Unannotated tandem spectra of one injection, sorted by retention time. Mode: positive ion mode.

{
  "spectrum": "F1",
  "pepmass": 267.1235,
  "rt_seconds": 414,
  "peakList": [[267.121, 100], [249.089, 4], [248.963, 4], [234.971, 11], [234.949, 7], [234.908, 10], [234.876, 13], [234.834, 4], [231.060, 5], [230.955, 3], [230.922, 1], [230.879, 1], [225.108, 8], [220.920, 2], [219.084, 4], [202.932, 9], [188.894, 1], [165.017, 4], [153.125, 1], [135.842, 1]]
}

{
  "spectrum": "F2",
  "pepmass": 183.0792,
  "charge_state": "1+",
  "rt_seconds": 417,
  "peakList": [[183.079, 100], [161.065, 69], [152.059, 7], [145.019, 35], [144.924, 3], [139.051, 34], [138.914, 9], [136.931, 23], [133.023, 14], [132.906, 6], [130.045, 2], [129.952, 6], [124.893, 2], [123.078, 3], [118.921, 11], [117.038, 16], [116.032, 8], [104.992, 2], [103.014, 3], [100.990, 9], [95.025, 20], [89.061, 11], [86.945, 5], [84.957, 2], [82.980, 5], [73.012, 7], [71.049, 4], [56.965, 2]]
}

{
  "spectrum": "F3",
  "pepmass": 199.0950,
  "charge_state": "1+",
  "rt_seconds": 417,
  "peakList": [[199.093, 100], [176.917, 48], [167.964, 14], [166.960, 21], [166.937, 22], [150.960, 9], [148.960, 15], [139.024, 3], [138.964, 89], [137.908, 44], [134.944, 15], [124.940, 26], [122.967, 45], [120.955, 45], [87.009, 2], [86.966, 57], [84.959, 54], [83.004, 2], [82.961, 37], [76.952, 3], [76.928, 59], [68.998, 29]]
}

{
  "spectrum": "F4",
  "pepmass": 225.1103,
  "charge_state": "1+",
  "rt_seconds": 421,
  "peakList": [[225.108, 82], [207.060, 48], [188.965, 7], [188.937, 63], [178.961, 9], [178.948, 28], [173.146, 3], [172.934, 100], [167.068, 23], [160.937, 63], [111.003, 24], [84.959, 85]]
}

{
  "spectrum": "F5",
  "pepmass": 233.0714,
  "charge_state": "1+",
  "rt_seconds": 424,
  "peakList": [[233.067, 48], [201.034, 13], [199.904, 5], [196.984, 9], [196.945, 18], [187.963, 2], [187.064, 100], [182.971, 9], [155.025, 10], [155.002, 21], [145.017, 14], [143.036, 8], [142.983, 25], [140.957, 10], [140.914, 7], [136.933, 33], [129.023, 42], [127.009, 10], [126.956, 3], [126.934, 12], [125.027, 12], [97.099, 13], [96.995, 4], [84.959, 9], [74.932, 12], [72.938, 4], [70.980, 94], [54.987, 11]]
}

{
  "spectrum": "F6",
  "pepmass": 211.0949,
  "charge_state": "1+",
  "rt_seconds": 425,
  "peakList": [[211.096, 69], [194.916, 28], [193.111, 7], [193.083, 67], [192.997, 55], [192.937, 39], [179.015, 8], [178.985, 96], [178.957, 16], [174.877, 53], [173.960, 10], [173.942, 57], [162.978, 61], [156.953, 17], [142.921, 59], [135.043, 18], [131.009, 21], [128.105, 82], [123.041, 87], [100.931, 51], [96.931, 43], [94.076, 10], [83.082, 5], [80.948, 65], [69.072, 100], [56.964, 60]]
}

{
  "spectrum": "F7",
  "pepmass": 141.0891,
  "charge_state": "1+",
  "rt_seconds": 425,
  "peakList": [[134.122, 2], [134.096, 20], [122.991, 22], [122.951, 6], [118.919, 18], [109.098, 2], [108.975, 22], [95.956, 7], [90.978, 23], [89.017, 11], [84.961, 29], [83.010, 1], [82.961, 22], [82.945, 8], [81.960, 15], [79.014, 31], [76.929, 100], [67.974, 15], [60.965, 5], [60.956, 6], [58.954, 12]]
}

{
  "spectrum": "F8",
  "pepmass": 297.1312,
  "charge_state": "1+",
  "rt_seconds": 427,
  "peakList": [[297.131, 100], [278.897, 32], [260.949, 8], [251.849, 6], [250.918, 5], [246.957, 18], [242.936, 8], [237.867, 16], [233.034, 9], [232.941, 10], [223.098, 29], [221.054, 6], [211.028, 35], [209.081, 9], [204.888, 12], [202.949, 10], [200.801, 7], [199.028, 6], [192.974, 5], [192.958, 13], [166.862, 15], [153.048, 15], [148.955, 5], [147.016, 9], [134.941, 6], [125.019, 28], [99.045, 8], [81.050, 15]]
}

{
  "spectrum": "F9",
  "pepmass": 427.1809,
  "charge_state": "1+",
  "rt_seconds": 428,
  "peakList": [[427.182, 36], [409.327, 12], [409.168, 56], [349.165, 14], [334.867, 9], [321.166, 10], [319.135, 19], [289.131, 9], [273.134, 14], [261.134, 16], [257.133, 13], [229.112, 10], [227.094, 10], [215.088, 59], [202.102, 11], [200.102, 25], [199.094, 100], [186.087, 18], [185.074, 11], [170.088, 23], [156.076, 35], [142.057, 16], [140.081, 16], [127.038, 18], [111.039, 16], [110.031, 11], [95.045, 18], [83.011, 23]]
}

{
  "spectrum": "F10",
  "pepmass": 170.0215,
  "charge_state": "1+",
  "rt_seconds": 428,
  "peakList": [[141.818, 9], [137.935, 100], [134.941, 48], [125.093, 56], [123.965, 36], [121.003, 98], [120.953, 11], [118.920, 59], [109.977, 43], [104.010, 29], [97.948, 73], [85.088, 57], [77.943, 47], [67.052, 38]]
}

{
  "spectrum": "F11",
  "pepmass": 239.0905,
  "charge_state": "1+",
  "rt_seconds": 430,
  "peakList": [[239.090, 100], [221.075, 60], [220.977, 3], [220.945, 23], [205.988, 17], [202.984, 15], [202.951, 13], [193.082, 14], [190.939, 26], [190.900, 45], [188.969, 22], [188.946, 6], [188.910, 36], [188.895, 65], [176.966, 10], [174.954, 62], [162.992, 7], [162.890, 6], [161.053, 22], [160.938, 53], [149.083, 70], [137.058, 33], [132.887, 24], [89.060, 32], [84.960, 50]]
}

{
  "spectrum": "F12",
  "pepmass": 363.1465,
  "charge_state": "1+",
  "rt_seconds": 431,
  "peakList": [[332.146, 2], [331.137, 79], [326.938, 2], [312.930, 3], [307.050, 2], [306.930, 3], [295.818, 3], [295.115, 4], [287.115, 4], [277.725, 1], [277.096, 100], [265.820, 2], [255.043, 6], [248.911, 3], [236.939, 2], [233.069, 44], [227.086, 2], [215.062, 3], [215.009, 5], [214.135, 2], [210.167, 3], [199.097, 3], [189.045, 22], [145.014, 15], [138.064, 6], [100.988, 3], [80.946, 2], [74.931, 3]]
}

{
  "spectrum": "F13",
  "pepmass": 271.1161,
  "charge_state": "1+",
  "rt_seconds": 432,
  "peakList": [[271.115, 19], [252.906, 100], [242.893, 11], [238.922, 14], [224.911, 26], [223.037, 27], [222.956, 5], [221.090, 5], [221.060, 22], [220.952, 10], [220.926, 32], [211.902, 6], [206.879, 5], [201.890, 17], [197.078, 6], [196.891, 13], [193.071, 19], [191.039, 11], [184.833, 16], [181.012, 33], [179.035, 23], [175.075, 21], [162.890, 27], [139.006, 46], [125.018, 18], [106.068, 47], [84.959, 8], [83.007, 11]]
}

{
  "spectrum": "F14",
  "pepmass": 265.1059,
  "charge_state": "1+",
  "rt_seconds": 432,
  "peakList": [[265.105, 100], [247.091, 3], [246.906, 12], [235.179, 17], [214.959, 2], [214.918, 7], [211.998, 3], [205.001, 6], [203.036, 7], [200.980, 1], [200.965, 4], [196.857, 6], [188.932, 5], [187.917, 6], [177.086, 3], [177.055, 7], [174.098, 5], [169.067, 3], [169.053, 7], [158.994, 17], [158.889, 8], [153.042, 1], [153.008, 13], [95.111, 1], [95.083, 9], [88.075, 3], [84.960, 11], [74.938, 2]]
}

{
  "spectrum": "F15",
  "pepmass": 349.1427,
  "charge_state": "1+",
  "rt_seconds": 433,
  "peakList": [[349.142, 100], [331.138, 26], [321.122, 8], [317.158, 36], [316.148, 6], [303.142, 99], [303.111, 5], [299.826, 6], [291.294, 5], [277.095, 16], [273.131, 9], [273.074, 5], [270.304, 8], [261.126, 5], [259.120, 5], [243.119, 5], [240.845, 5], [229.070, 42], [226.056, 8], [224.923, 4], [217.014, 5], [196.861, 6], [158.988, 9], [155.032, 14], [141.053, 8], [139.037, 10], [111.040, 4], [104.071, 4]]
}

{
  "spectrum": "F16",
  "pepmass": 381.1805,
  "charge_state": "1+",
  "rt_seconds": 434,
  "peakList": [[363.217, 10], [363.165, 100], [349.174, 56], [349.131, 6], [348.173, 10], [347.172, 7], [345.146, 3], [344.881, 3], [334.017, 3], [333.153, 34], [331.135, 29], [330.878, 5], [329.113, 3], [307.149, 3], [305.159, 4], [300.365, 8], [299.691, 3], [289.125, 19], [281.869, 8], [275.089, 3], [273.128, 4], [225.019, 4], [215.087, 5], [184.072, 5], [173.002, 3], [172.074, 6], [141.053, 5], [111.015, 3]]
}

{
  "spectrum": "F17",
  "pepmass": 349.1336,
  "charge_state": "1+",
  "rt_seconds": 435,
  "peakList": [[331.136, 88], [330.924, 7], [321.124, 16], [319.139, 20], [317.157, 72], [313.851, 21], [312.952, 32], [305.138, 20], [304.226, 18], [303.141, 100], [302.889, 13], [294.933, 14], [277.093, 9], [273.128, 7], [271.117, 14], [259.113, 32], [243.085, 18], [233.071, 35], [229.067, 20], [189.042, 17], [186.087, 15], [185.040, 24], [157.046, 28], [145.056, 33], [141.051, 9], [123.079, 7], [97.025, 15], [70.066, 30]]
}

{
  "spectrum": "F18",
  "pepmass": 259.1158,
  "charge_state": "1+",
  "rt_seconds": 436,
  "peakList": [[259.115, 100], [213.006, 5], [210.155, 1], [208.988, 1], [208.932, 15], [204.904, 2], [199.027, 5], [198.939, 5], [195.100, 3], [194.911, 8], [194.862, 7], [184.984, 5], [182.910, 12], [177.088, 8], [156.140, 4], [145.016, 3], [127.007, 2], [101.951, 15], [82.960, 2]]
}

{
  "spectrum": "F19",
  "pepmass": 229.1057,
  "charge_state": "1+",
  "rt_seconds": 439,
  "peakList": [[229.105, 55], [211.078, 11], [211.049, 24], [211.004, 18], [197.183, 5], [197.078, 100], [196.983, 5], [196.852, 8], [196.190, 9], [192.990, 6], [186.168, 25], [183.055, 16], [181.016, 11], [180.992, 23], [178.976, 30], [178.880, 15], [165.040, 14], [164.895, 20], [157.085, 17], [152.921, 16], [147.965, 12], [139.039, 44], [132.068, 14], [119.086, 4], [111.021, 13], [84.959, 7], [58.038, 6], [56.966, 32]]
}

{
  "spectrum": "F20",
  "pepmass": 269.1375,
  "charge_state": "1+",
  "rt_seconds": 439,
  "peakList": [[250.911, 26], [240.924, 14], [232.949, 16], [232.926, 15], [224.947, 10], [223.095, 30], [222.919, 15], [218.937, 33], [211.095, 33], [204.934, 13], [204.889, 30], [192.940, 18], [190.998, 21], [190.941, 24], [182.091, 33], [181.087, 69], [179.040, 30], [173.048, 14], [161.030, 23], [156.969, 18], [153.043, 15], [125.022, 27], [123.041, 100], [84.960, 35], [83.023, 32], [71.049, 24], [68.982, 17], [56.966, 21]]
}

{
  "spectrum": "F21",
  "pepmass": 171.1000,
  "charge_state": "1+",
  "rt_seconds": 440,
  "peakList": [[152.978, 38], [141.979, 31], [140.936, 27], [140.911, 4], [135.020, 54], [133.078, 2], [133.026, 24], [123.007, 6], [122.969, 37], [121.062, 2], [121.003, 100], [111.041, 17], [106.957, 31], [105.019, 2], [104.958, 9], [97.063, 3], [74.962, 1], [74.931, 51]]
}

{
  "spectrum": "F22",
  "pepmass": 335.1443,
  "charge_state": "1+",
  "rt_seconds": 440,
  "peakList": [[317.121, 100], [303.107, 5], [301.893, 6], [298.900, 4], [289.107, 7], [277.107, 4], [273.148, 7], [273.106, 6], [268.888, 3], [266.920, 3], [243.018, 2], [240.924, 3], [227.084, 2], [223.069, 6], [215.063, 2], [214.914, 3], [214.081, 2], [211.064, 2], [205.092, 3], [205.079, 4], [201.071, 2], [199.092, 3], [189.042, 2], [188.066, 4], [170.053, 3], [155.028, 5], [96.020, 12], [83.052, 4]]
}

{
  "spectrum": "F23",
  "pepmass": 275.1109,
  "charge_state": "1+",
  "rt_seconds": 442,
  "peakList": [[275.109, 100], [273.291, 14], [273.096, 26], [257.070, 38], [256.895, 28], [243.120, 100], [239.870, 47], [228.906, 46], [224.937, 62], [224.912, 50], [221.087, 13], [220.884, 17], [218.890, 55], [211.027, 21], [210.988, 28], [193.031, 22], [188.945, 60], [184.151, 69], [183.024, 46], [179.012, 20], [169.083, 33], [168.002, 33], [166.887, 39], [159.936, 23], [146.998, 23], [129.050, 37], [109.063, 61], [83.009, 27]]
}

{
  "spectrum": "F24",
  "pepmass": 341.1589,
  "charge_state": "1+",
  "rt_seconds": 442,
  "peakList": [[341.156, 83], [309.022, 7], [304.883, 10], [300.115, 13], [299.295, 9], [296.087, 10], [295.180, 19], [292.134, 9], [281.097, 12], [280.921, 10], [279.115, 9], [267.083, 21], [265.107, 9], [261.982, 32], [260.861, 18], [237.108, 14], [225.022, 25], [223.092, 17], [209.081, 100], [204.886, 12], [197.081, 12], [183.065, 51], [155.067, 11], [125.018, 12], [123.045, 20], [103.064, 22], [93.070, 29], [70.066, 21]]
}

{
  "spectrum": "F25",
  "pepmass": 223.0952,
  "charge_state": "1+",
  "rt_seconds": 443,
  "peakList": [[223.092, 67], [207.035, 25], [205.080, 26], [204.984, 8], [201.123, 29], [193.023, 2], [192.970, 22], [190.978, 23], [190.906, 24], [190.880, 14], [186.973, 12], [178.874, 5], [177.100, 10], [176.915, 12], [175.035, 11], [172.989, 2], [172.972, 3], [172.935, 47], [161.090, 11], [156.914, 21], [128.943, 28], [85.004, 2], [84.959, 100]]
}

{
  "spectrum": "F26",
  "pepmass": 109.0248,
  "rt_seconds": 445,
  "peakList": [[109.025, 100], [100.972, 5], [90.974, 3], [84.958, 8], [81.106, 1], [81.072, 9], [79.014, 13], [76.997, 2], [76.928, 10]]
}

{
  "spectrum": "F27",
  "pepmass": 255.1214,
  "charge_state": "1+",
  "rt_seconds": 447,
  "peakList": [[237.256, 7], [236.929, 32], [236.901, 73], [218.958, 39], [218.900, 12], [209.161, 6], [205.043, 9], [205.026, 24], [204.992, 24], [204.978, 29], [204.891, 100], [193.928, 28], [190.906, 29], [181.084, 66], [174.929, 13], [172.931, 44], [172.844, 53], [169.022, 33], [165.057, 19], [156.005, 14], [135.080, 36], [128.068, 50], [124.079, 39], [123.117, 17], [123.044, 52], [111.030, 67], [84.959, 73], [83.014, 25]]
}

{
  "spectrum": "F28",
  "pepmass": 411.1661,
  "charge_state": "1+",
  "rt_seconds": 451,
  "peakList": [[393.200, 16], [393.154, 100], [381.146, 12], [378.899, 12], [365.153, 44], [347.143, 15], [333.130, 8], [331.134, 15], [321.131, 9], [277.096, 23], [273.092, 13], [233.070, 51], [229.070, 17], [217.062, 8], [201.075, 25], [201.055, 16], [199.092, 9], [199.059, 8], [189.044, 29], [188.047, 11], [155.033, 10], [145.019, 7], [128.024, 9], [126.024, 15], [124.995, 16], [123.044, 9], [83.012, 11], [58.063, 13]]
}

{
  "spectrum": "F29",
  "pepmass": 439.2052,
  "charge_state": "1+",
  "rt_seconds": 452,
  "peakList": [[421.190, 100], [407.185, 17], [395.223, 7], [394.201, 4], [393.200, 21], [393.080, 4], [392.762, 5], [391.172, 6], [377.180, 60], [377.126, 4], [365.804, 3], [361.145, 6], [348.827, 4], [337.162, 4], [333.135, 5], [315.138, 4], [292.938, 4], [289.124, 4], [276.109, 9], [273.135, 6], [266.960, 6], [245.098, 13], [225.113, 4], [170.056, 4], [130.049, 7], [127.039, 6], [108.080, 6], [85.084, 4]]
}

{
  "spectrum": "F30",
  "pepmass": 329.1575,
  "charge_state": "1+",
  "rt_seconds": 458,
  "peakList": [[329.160, 29], [297.154, 5], [297.129, 5], [295.143, 3], [283.133, 6], [278.926, 4], [274.909, 5], [266.924, 3], [260.869, 4], [258.002, 4], [255.121, 11], [254.102, 9], [250.902, 3], [235.002, 5], [233.066, 7], [197.078, 100], [183.064, 32], [178.006, 3], [138.066, 22], [137.057, 9], [136.048, 4], [135.081, 17], [117.014, 6], [105.069, 12], [95.045, 11], [86.094, 13], [81.070, 10], [80.022, 18]]
}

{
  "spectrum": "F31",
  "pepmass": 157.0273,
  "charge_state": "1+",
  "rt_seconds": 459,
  "peakList": [[129.068, 6], [124.930, 34], [123.079, 16], [116.934, 10], [109.931, 31], [105.944, 24], [92.975, 25], [92.939, 1], [92.903, 100], [84.960, 21], [80.981, 9], [74.929, 10], [71.047, 14]]
}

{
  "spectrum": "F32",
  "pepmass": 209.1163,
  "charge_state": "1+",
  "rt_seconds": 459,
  "peakList": [[209.118, 41], [198.912, 38], [180.919, 56], [176.994, 18], [174.052, 15], [173.091, 28], [172.955, 18], [161.033, 34], [160.937, 43], [159.016, 13], [156.955, 35], [146.959, 21], [145.902, 17], [140.997, 4], [133.066, 5], [133.025, 100], [132.970, 15], [128.948, 20], [121.101, 10], [112.020, 4], [111.982, 69], [88.978, 6], [84.960, 97], [84.937, 10]]
}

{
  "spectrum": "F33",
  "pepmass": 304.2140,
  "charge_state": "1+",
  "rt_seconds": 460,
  "peakList": [[304.216, 12], [287.117, 2], [273.093, 3], [269.140, 8], [268.923, 17], [268.895, 7], [261.864, 5], [254.865, 4], [242.922, 8], [241.896, 3], [240.137, 1], [226.916, 5], [215.861, 2], [215.127, 100], [204.899, 2], [195.098, 4], [165.103, 1], [165.091, 5], [164.873, 3], [155.069, 5], [135.062, 2], [125.094, 2], [118.052, 6]]
}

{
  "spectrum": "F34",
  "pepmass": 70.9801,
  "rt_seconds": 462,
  "peakList": [[71.075, 6], [71.050, 100], [70.980, 22]]
}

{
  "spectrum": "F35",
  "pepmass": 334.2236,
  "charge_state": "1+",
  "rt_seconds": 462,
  "peakList": [[334.225, 15], [315.932, 3], [307.908, 6], [302.127, 8], [302.075, 6], [297.931, 5], [297.825, 5], [296.855, 11], [295.831, 6], [285.864, 4], [284.882, 6], [284.865, 5], [270.904, 3], [265.923, 12], [265.881, 4], [264.835, 5], [256.875, 7], [239.101, 5], [218.140, 3], [216.131, 5], [216.108, 4], [215.128, 100], [211.994, 3], [158.032, 4], [149.038, 4], [121.098, 6], [58.074, 5], [56.977, 3]]
}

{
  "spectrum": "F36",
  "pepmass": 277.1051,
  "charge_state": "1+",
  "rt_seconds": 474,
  "peakList": [[277.105, 100], [266.285, 10], [258.942, 17], [244.948, 15], [244.915, 31], [240.940, 10], [231.094, 28], [229.069, 22], [226.935, 19], [226.907, 62], [224.910, 9], [208.928, 10], [206.937, 57], [201.886, 8], [199.885, 22], [199.031, 22], [198.933, 30], [194.916, 10], [189.091, 12], [186.993, 15], [183.892, 20], [177.075, 20], [171.035, 50], [155.036, 16], [123.083, 13], [108.082, 9], [84.959, 25], [82.983, 24]]
}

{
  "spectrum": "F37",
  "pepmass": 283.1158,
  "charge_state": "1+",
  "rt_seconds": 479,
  "peakList": [[283.113, 49], [253.066, 43], [251.120, 50], [250.933, 55], [237.115, 17], [232.864, 49], [218.936, 20], [214.941, 26], [214.913, 26], [209.081, 100], [207.956, 75], [204.981, 75], [204.904, 20], [194.906, 9], [160.990, 91], [107.044, 27], [101.060, 66], [84.959, 61]]
}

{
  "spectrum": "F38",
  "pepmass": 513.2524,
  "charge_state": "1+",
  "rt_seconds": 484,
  "peakList": [[513.249, 100], [495.242, 82], [481.249, 34], [465.236, 91], [426.180, 27], [423.229, 42], [393.209, 68], [391.128, 46], [375.205, 36], [370.177, 45], [331.178, 45], [315.176, 25], [303.141, 31], [287.147, 50], [274.135, 33], [271.155, 50], [258.078, 29], [243.120, 30], [227.124, 30], [215.084, 50], [214.113, 70], [200.098, 69], [199.096, 81], [171.063, 27], [139.074, 31], [111.043, 37], [81.031, 48], [79.054, 29]]
}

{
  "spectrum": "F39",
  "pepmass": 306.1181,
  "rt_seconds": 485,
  "peakList": [[306.118, 100], [297.020, 1], [296.959, 12], [288.928, 4], [287.930, 3], [280.897, 3], [274.884, 2], [274.277, 1], [259.111, 4], [257.021, 2], [256.859, 4], [245.101, 5], [230.183, 1], [230.114, 16], [200.100, 5], [199.121, 1], [142.063, 3], [139.073, 2], [81.072, 4]]
}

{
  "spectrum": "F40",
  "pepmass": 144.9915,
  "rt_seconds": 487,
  "peakList": [[144.989, 100], [139.952, 13], [127.003, 2], [126.972, 20], [116.957, 5], [112.077, 5], [109.030, 2], [101.023, 2], [101.007, 13], [98.985, 9], [85.028, 23], [84.960, 98], [82.959, 9], [81.960, 9]]
}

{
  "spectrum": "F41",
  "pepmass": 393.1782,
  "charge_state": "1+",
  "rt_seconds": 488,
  "peakList": [[375.164, 67], [361.185, 100], [361.146, 14], [305.016, 13], [301.164, 31], [290.860, 27], [288.128, 13], [271.118, 58], [245.100, 56], [230.115, 29], [228.097, 22], [214.114, 18], [214.082, 38], [211.053, 18], [200.108, 18], [199.064, 14], [188.097, 16], [184.071, 17], [183.098, 15], [183.062, 24], [170.092, 31], [139.069, 18], [126.030, 19], [111.044, 17], [110.036, 15], [103.052, 16], [96.018, 18], [81.033, 22]]
}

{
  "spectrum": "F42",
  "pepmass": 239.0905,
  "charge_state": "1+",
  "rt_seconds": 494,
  "peakList": [[239.088, 100], [207.109, 2], [202.959, 6], [193.077, 5], [191.866, 5], [191.015, 9], [179.068, 4], [175.112, 11], [175.045, 19], [162.895, 1], [155.000, 2], [149.095, 2], [133.084, 10], [113.997, 8], [89.056, 4], [78.003, 1]]
}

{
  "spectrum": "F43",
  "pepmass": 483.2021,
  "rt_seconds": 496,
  "peakList": [[451.704, 4], [437.175, 14], [409.175, 100], [233.068, 6]]
}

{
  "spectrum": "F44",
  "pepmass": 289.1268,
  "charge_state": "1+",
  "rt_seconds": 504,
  "peakList": [[289.126, 100], [270.905, 4], [261.097, 22], [256.995, 5], [218.247, 1], [218.109, 3], [217.106, 19], [211.889, 5], [189.040, 4], [121.064, 3], [98.975, 2], [96.084, 7], [74.929, 6]]
}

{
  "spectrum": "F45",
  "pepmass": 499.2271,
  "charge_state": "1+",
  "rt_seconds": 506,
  "peakList": [[499.234, 49], [481.207, 100], [467.242, 6], [453.197, 6], [451.206, 5], [430.837, 5], [407.170, 6], [405.176, 4], [379.190, 5], [378.186, 3], [365.155, 6], [321.126, 6], [315.111, 4], [277.096, 28], [271.121, 6], [247.102, 4], [233.070, 45], [227.120, 6], [189.044, 11], [187.023, 4], [181.079, 4], [172.065, 7], [170.087, 4], [159.026, 4], [156.079, 4], [145.016, 5], [133.083, 4], [113.059, 5]]
}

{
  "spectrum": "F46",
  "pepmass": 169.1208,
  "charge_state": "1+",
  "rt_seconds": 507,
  "peakList": [[169.119, 38], [151.037, 9], [138.031, 5], [137.064, 2], [136.981, 1], [136.932, 100], [133.025, 17], [132.886, 8], [124.071, 3], [121.005, 2], [120.083, 11], [119.009, 36], [118.920, 39], [118.012, 6], [117.925, 15], [109.102, 13], [108.970, 8], [106.940, 4], [103.015, 14], [101.005, 8], [98.983, 4], [95.010, 12], [88.999, 17], [80.963, 3], [78.951, 8], [76.925, 12], [65.039, 5]]
}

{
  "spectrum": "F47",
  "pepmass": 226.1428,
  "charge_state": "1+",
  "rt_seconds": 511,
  "peakList": [[217.090, 21], [211.060, 25], [208.063, 17], [198.930, 3], [198.898, 18], [195.956, 7], [194.977, 2], [194.950, 10], [194.910, 13], [194.115, 100], [183.070, 16], [180.901, 13], [180.138, 7], [158.079, 13], [124.013, 9], [109.101, 23]]
}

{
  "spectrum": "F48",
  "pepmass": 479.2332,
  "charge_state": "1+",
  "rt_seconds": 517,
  "peakList": [[460.837, 53], [447.178, 17], [438.534, 13], [425.152, 11], [424.755, 8], [416.371, 11], [409.318, 34], [407.187, 48], [398.910, 49], [396.953, 8], [395.171, 17], [388.955, 10], [373.116, 19], [369.000, 27], [365.145, 55], [359.372, 91], [313.116, 20], [293.134, 28], [273.095, 83], [267.174, 34], [233.068, 46], [206.989, 17], [194.110, 29], [176.108, 16], [153.054, 59], [136.062, 100], [90.033, 14]]
}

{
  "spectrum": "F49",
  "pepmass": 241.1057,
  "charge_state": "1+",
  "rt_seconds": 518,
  "peakList": [[241.106, 100], [223.026, 6], [190.940, 4], [188.907, 3], [182.959, 10], [177.070, 3], [169.050, 21], [153.020, 5], [152.978, 6], [148.952, 5], [131.071, 1], [131.029, 10], [109.022, 10], [84.958, 7], [83.049, 11]]
}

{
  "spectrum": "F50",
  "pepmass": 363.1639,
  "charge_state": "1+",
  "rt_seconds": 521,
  "peakList": [[363.163, 42], [361.146, 36], [345.130, 14], [335.169, 3], [334.162, 3], [333.154, 100], [331.172, 23], [326.888, 2], [325.046, 7], [321.125, 4], [305.156, 3], [303.082, 11], [286.979, 3], [281.957, 6], [275.052, 8], [269.124, 2], [266.938, 3], [265.225, 2], [233.040, 4], [225.109, 5], [206.053, 5], [159.116, 6], [139.078, 6], [98.097, 3], [91.092, 3]]
}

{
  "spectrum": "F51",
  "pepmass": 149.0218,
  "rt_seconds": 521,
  "peakList": [[149.022, 12], [139.940, 1], [121.007, 3], [116.986, 100], [84.960, 51]]
}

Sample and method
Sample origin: Mus musculus
MS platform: 6545 Q-TOF LC/MS
Extract: chloroform-methanol-water (1:3:1)
Latitude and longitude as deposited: 40.00 N, 83.02 W
Treatment: LPS ARDS plus IL10 engineered EVs
Health: ARDS model
Material: bronchoalveolar lavage fluid
Title: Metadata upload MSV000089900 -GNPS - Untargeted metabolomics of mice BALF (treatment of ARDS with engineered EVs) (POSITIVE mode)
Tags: BALF, Mouse, ARDS, Extracellular vesicles
